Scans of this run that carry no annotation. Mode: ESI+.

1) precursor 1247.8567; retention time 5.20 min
(840.5692) 232
(839.5699) 238
(818.5789) 66
(449.2870) 71
(433.2931) 89
(432.2805) 342
(431.2775) 999
(429.2570) 119
(427.3217) 180
(426.3224) 412
(392.2844) 166
(391.2820) 458
(373.2715) 236
(319.2292) 92

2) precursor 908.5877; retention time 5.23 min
(503.3278) 101
(503.2965) 155
(502.2971) 420
(501.3152) 161
(500.3032) 339
(499.2223) 91
(482.2938) 534
(466.2649) 133
(465.2882) 355
(464.2854) 999
(431.2722) 79
(355.2703) 99
(173.0554) 73
(129.1076) 98

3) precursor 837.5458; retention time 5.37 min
(432.2812) 162
(431.2752) 938
(430.2647) 51
(429.2601) 251
(428.3285) 45
(427.3253) 160
(426.3215) 426
(391.2825) 112
(375.2780) 58
(374.2749) 373
(373.2721) 999
(357.2658) 45
(356.2665) 254
(355.2618) 759

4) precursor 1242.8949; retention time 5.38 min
(839.5577) 83
(836.6113) 59
(835.6088) 243
(834.6091) 465
(819.5845) 121
(818.5867) 516
(817.5830) 890
(431.2751) 245
(429.2567) 55
(427.3203) 241
(426.3192) 999
(424.2997) 66
(373.2737) 110
(355.2579) 73

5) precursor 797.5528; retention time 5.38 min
(391.2853) 50
(390.2653) 38
(389.2700) 153
(386.3439) 57
(374.2735) 112
(373.2709) 621
(371.2526) 68
(357.2704) 36
(356.2662) 270
(355.2618) 999
(354.2538) 53
(353.2466) 52
(337.2480) 36
(245.1553) 70

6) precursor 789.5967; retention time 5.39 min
(431.2779) 66
(385.3407) 96
(383.3133) 59
(383.2209) 54
(383.1790) 65
(382.3131) 174
(381.3096) 999
(381.2610) 84
(381.1778) 95
(367.3255) 74
(364.3011) 72
(363.3022) 325
(355.2633) 60
(299.1609) 56

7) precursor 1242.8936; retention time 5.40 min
(839.5763) 205
(836.6166) 165
(835.6217) 279
(834.6044) 257
(819.5895) 138
(818.5844) 438
(817.5825) 999
(432.2812) 163
(431.2726) 516
(429.2512) 142
(427.3211) 391
(426.3179) 827
(373.2634) 348
(355.2650) 175

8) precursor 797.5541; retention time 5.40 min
(389.2738) 82
(386.1827) 60
(375.2763) 60
(373.2707) 495
(371.2604) 132
(357.2654) 100
(356.2634) 203
(355.2610) 999
(354.2491) 52
(353.2485) 118
(338.2420) 64
(337.2377) 85
(213.1650) 66
(120.0870) 60

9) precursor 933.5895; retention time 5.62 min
(619.3340) 77
(618.3298) 458
(617.3290) 999
(617.2611) 37
(616.3160) 50
(615.3103) 181
(327.1558) 41
(326.1554) 31
(325.1516) 106
(315.1669) 41
(313.1514) 155

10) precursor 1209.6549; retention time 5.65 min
(619.3418) 119
(618.3334) 256
(617.3282) 722
(616.3174) 356
(615.3138) 999

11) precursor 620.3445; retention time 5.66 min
(618.3331) 145
(617.3299) 153
(540.0059) 94
(327.1653) 222
(326.1539) 178
(325.1507) 307
(316.1682) 133
(315.1660) 734
(314.1530) 284
(313.1515) 733
(230.0430) 105
(203.0885) 181
(202.0839) 999
(148.0761) 144

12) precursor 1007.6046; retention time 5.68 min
(620.3451) 56
(619.3394) 181
(618.3347) 335
(617.3290) 999
(616.3182) 238
(615.3128) 539
(325.1482) 62
(313.1489) 91

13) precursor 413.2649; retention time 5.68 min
(413.2620) 999
(396.2998) 66
(357.2788) 148
(310.7111) 61
(196.1770) 59
(185.0961) 65
(175.1481) 211
(161.1352) 96
(159.1198) 87
(147.1172) 80
(145.1102) 83
(135.1258) 151
(119.0961) 80
(107.0899) 81

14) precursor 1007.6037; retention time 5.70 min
(620.3518) 68
(619.3395) 250
(618.3342) 400
(617.3274) 999
(616.3176) 245
(615.3140) 776
(520.2550) 30
(327.1652) 32
(326.1566) 36
(325.1486) 45
(315.1682) 38
(313.1584) 62
(180.1031) 34
(136.0817) 44

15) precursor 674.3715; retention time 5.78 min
(369.1948) 77
(360.2197) 173
(359.2158) 999
(337.2308) 459
(332.1779) 64
(302.1384) 82
(297.2403) 82
(295.1204) 67
(279.2264) 102
(249.1568) 61
(243.1353) 130
(229.1283) 112
(193.0484) 69
(161.0008) 71

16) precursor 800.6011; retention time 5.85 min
(414.2709) 99
(413.2642) 999
(393.2836) 39
(392.2889) 170
(391.2818) 772
(374.2754) 93
(373.2724) 494
(357.2775) 39
(356.2639) 43
(355.2618) 150
(337.2410) 30
(309.2561) 52

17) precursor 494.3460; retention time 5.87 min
(494.3464) 94
(436.2768) 66
(435.2646) 94
(333.2342) 144
(189.1254) 62
(185.0735) 135
(184.0752) 999
(171.1134) 89
(163.0787) 80
(149.0994) 73
(123.0473) 282
(104.1096) 379
(86.1015) 95
(85.0337) 85

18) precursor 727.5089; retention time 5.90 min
(413.2628) 117
(391.2821) 32
(339.2418) 44
(338.2350) 217
(337.2336) 999
(335.2161) 84
(335.1864) 64

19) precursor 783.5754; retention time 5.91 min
(413.2739) 75
(392.2825) 152
(391.2822) 399
(375.2891) 101
(374.2758) 325
(373.2706) 999
(358.2809) 124
(357.2757) 369
(356.2668) 243
(355.2611) 883
(337.2535) 259
(310.2588) 96
(309.2562) 519
(184.0738) 324

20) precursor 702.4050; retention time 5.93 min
(587.3497) 65
(474.2725) 88
(446.2604) 90
(428.2396) 70
(413.2587) 144
(355.2643) 132
(334.1818) 261
(333.1802) 999
(311.2135) 75
(298.2096) 65
(287.1674) 109
(279.2299) 88
(229.1522) 87
(184.0733) 457

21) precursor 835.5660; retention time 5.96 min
(448.2338) 48
(446.2851) 36
(445.2860) 220
(431.2720) 43
(414.2673) 203
(413.2649) 999
(412.2519) 50
(411.2485) 89
(392.2929) 33
(374.2784) 50
(356.2710) 36
(136.0772) 39

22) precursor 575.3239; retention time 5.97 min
(412.2516) 145
(320.1863) 84
(319.1831) 230
(299.1758) 297
(272.1869) 122
(271.1776) 999
(229.1598) 142
(206.1010) 187
(172.1140) 102
(159.1000) 64
(158.1026) 109
(147.1197) 58
(124.1124) 98
(116.0748) 74

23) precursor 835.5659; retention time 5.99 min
(490.2875) 95
(448.2388) 174
(447.3327) 95
(446.2943) 140
(445.2922) 400
(437.1991) 110
(430.2535) 69
(415.2800) 163
(414.2643) 449
(413.2658) 999
(412.2492) 194
(411.2448) 612
(373.2771) 83
(357.2831) 79

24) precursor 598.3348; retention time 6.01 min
(356.2680) 81
(355.2637) 492
(299.2576) 70
(245.1497) 58
(209.0668) 118
(208.0607) 969
(192.0671) 76
(191.0551) 59
(190.0495) 659
(180.1059) 72
(163.0576) 76
(162.0569) 999
(146.0643) 252
(105.0765) 66

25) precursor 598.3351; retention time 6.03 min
(356.2674) 104
(355.2633) 407
(299.2557) 75
(245.1531) 43
(227.1781) 41
(209.0670) 78
(208.0611) 554
(192.0683) 90
(191.0564) 71
(190.0504) 521
(174.0530) 44
(163.0633) 120
(162.0576) 999
(146.0603) 194

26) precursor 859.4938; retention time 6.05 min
(491.2888) 33
(469.3148) 38
(468.3013) 130
(439.2004) 30
(438.1941) 220
(437.1932) 999
(411.2467) 35
(373.2729) 32
(299.2563) 36
(227.1741) 31

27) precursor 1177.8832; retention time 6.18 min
(787.5974) 195
(786.5947) 732
(785.5920) 999
(768.5834) 70
(767.5809) 129
(393.2977) 67
(376.2911) 108
(375.2874) 436
(358.2801) 228
(357.2770) 865

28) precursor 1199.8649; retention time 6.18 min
(809.5802) 134
(808.5766) 526
(807.5729) 999
(786.5959) 40
(785.5919) 32
(434.2925) 40
(433.2917) 155
(417.2865) 33
(416.2831) 201
(415.2801) 834
(410.3236) 42

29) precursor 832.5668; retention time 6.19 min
(442.2775) 52
(441.2773) 170
(440.2756) 999
(437.1918) 36
(423.2674) 52
(422.2641) 279
(379.2204) 54
(300.2595) 90
(299.2569) 591
(216.0624) 54

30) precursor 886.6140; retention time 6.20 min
(496.3277) 38
(495.3264) 269
(494.3216) 999
(184.0742) 103
(104.1116) 43

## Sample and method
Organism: Mus musculus
Mass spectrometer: maXis 4G
Treatment: glycocholic acid gavage
Extract: methanol-water (7:3)
Material: caecum
Title: Bile acids gavage experiment
MassIVE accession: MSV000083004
